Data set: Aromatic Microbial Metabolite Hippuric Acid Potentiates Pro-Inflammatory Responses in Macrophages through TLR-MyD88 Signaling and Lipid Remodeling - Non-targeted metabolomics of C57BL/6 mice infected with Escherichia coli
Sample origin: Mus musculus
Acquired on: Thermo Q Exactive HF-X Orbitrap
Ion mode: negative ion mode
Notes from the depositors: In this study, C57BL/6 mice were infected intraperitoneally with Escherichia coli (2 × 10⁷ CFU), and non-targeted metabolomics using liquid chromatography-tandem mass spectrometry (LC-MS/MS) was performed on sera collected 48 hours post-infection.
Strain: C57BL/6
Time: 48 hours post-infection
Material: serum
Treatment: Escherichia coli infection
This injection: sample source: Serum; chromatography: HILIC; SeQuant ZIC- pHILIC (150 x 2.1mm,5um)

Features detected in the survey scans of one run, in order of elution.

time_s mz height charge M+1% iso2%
1081 174.9612 5.2e5 1 7 -
1082 93.0346 3.4e6 - - -
1082 101.0608 1.3e6 - - -
1083 249.8849 2.3e5 - - -
1085 174.9523 5.8e5 - - -
1086 219.1755 3.9e6 - - -
1086 224.8662 6.5e5 - - -
1087 94.9927 9.2e5 - - -
1087 414.8591 2.6e5 - - -
1088 248.8870 2.8e5 - - -
1089 115.0764 1.4e6 - - -
1091 234.9359 1.5e6 - - -
1093 275.8820 1.0e6 1 18 -
1094 101.0608 1.2e6 - - -
1094 73.0295 6.3e5 - - -
1095 219.1755 3.7e6 - - -
1095 196.9387 2.4e6 - - -
1095 91.0221 2.3e6 - - -
1095 143.1077 1.8e6 - - -
1095 157.1233 1.7e6 - - -
1095 87.0451 9.3e5 - - -
1095 174.9524 6.1e5 - - -
1095 94.9903 5.8e5 - - -
1096 121.0294 1.4e6 - - -
1096 89.0244 5.7e5 - - -
1097 86.9747 2.1e6 - - -
1098 138.0196 2.6e6 - - -
1099 196.9387 2.5e6 - - -
1099 374.8668 4.4e5 - - -
1101 572.8253 2.2e5 - - -
1102 74.9938 2.6e5 - - -
1104 84.0091 3.1e6 - - -
1104 116.9285 2.2e6 - - -
1104 143.1077 1.8e6 - - -
1105 93.0346 3.3e6 - - -
1105 91.0221 2.1e6 - - -
1105 392.8772 1.5e6 - - -
1105 121.0294 1.4e6 - - -
1105 115.0764 1.3e6 - - -
1106 78.9591 1.2e6 - - -
1107 101.0608 1.2e6 - - -
1107 96.9697 1.0e6 - - -
1108 234.9360 1.5e6 - - -
1108 94.9927 1.1e6 - - -
1108 120.9722 2.0e5 - - -
1110 121.0295 1.5e6 - - -
1111 86.9747 2.2e6 - - -
1112 76.9700 2.6e5 - - -
1113 196.9387 2.3e6 1 1 2
1113 191.0198 1.9e6 - - -
1113 216.9254 9.7e5 - - -
1113 358.9067 3.3e5 - - -
1114 526.8852 1.6e6 - - -
1114 548.8547 3.1e5 - - -
1114 550.8309 3.0e5 - - -
1115 91.0221 2.3e6 - - -
1115 234.9360 1.6e6 - - -
1115 214.9368 1.1e6 - - -
1115 396.8609 2.6e5 - - -
1115 572.8127 2.1e5 - - -
1116 138.0197 2.7e6 - - -
1119 89.0244 5.8e5 - - -
1119 352.9250 3.2e5 - - -
1119 406.8405 2.5e5 - - -
1120 174.9611 4.5e5 - - -
1121 219.1755 3.9e6 - - -
1121 93.0346 3.6e6 - - -
1121 143.1077 1.8e6 - - -
1121 234.9359 1.6e6 - - -
1121 115.0764 1.4e6 - - -
1121 101.0607 1.2e6 - - -
1121 87.0451 9.5e5 - - -
1121 176.9608 8.2e5 - - -
1121 174.9530 4.7e5 - - -
1121 90.9713 3.2e5 - - -
1122 86.9747 2.2e6 - - -
1122 374.8789 1.5e6 - - -
1122 372.8906 5.6e5 - - -
1124 191.0198 2.1e6 - - -
1126 94.9930 1.2e6 - - -
1127 726.7933 2.6e5 - - -
1128 219.1755 3.6e6 - - -
1128 78.9591 1.1e6 - - -
1128 550.8434 3.9e5 - - -
1129 196.9387 2.1e6 - - -
1129 234.9359 1.5e6 - - -
1129 174.9621 3.6e5 - - -
1130 93.0346 3.2e6 - - -
1130 138.0196 2.6e6 - - -
1130 115.0764 1.3e6 - - -
1130 101.0607 1.2e6 - - -
1130 214.9368 1.0e6 - - -
1131 91.0221 2.2e6 - - -
1131 94.9930 1.2e6 - - -
1133 94.9903 5.4e5 - - -
1133 174.9613 4.0e5 - - -
1133 272.9243 3.9e5 - - -
1135 116.9285 2.8e6 - - -
1135 94.9930 1.3e6 - - -
1136 352.8594 5.1e5 1 19 -
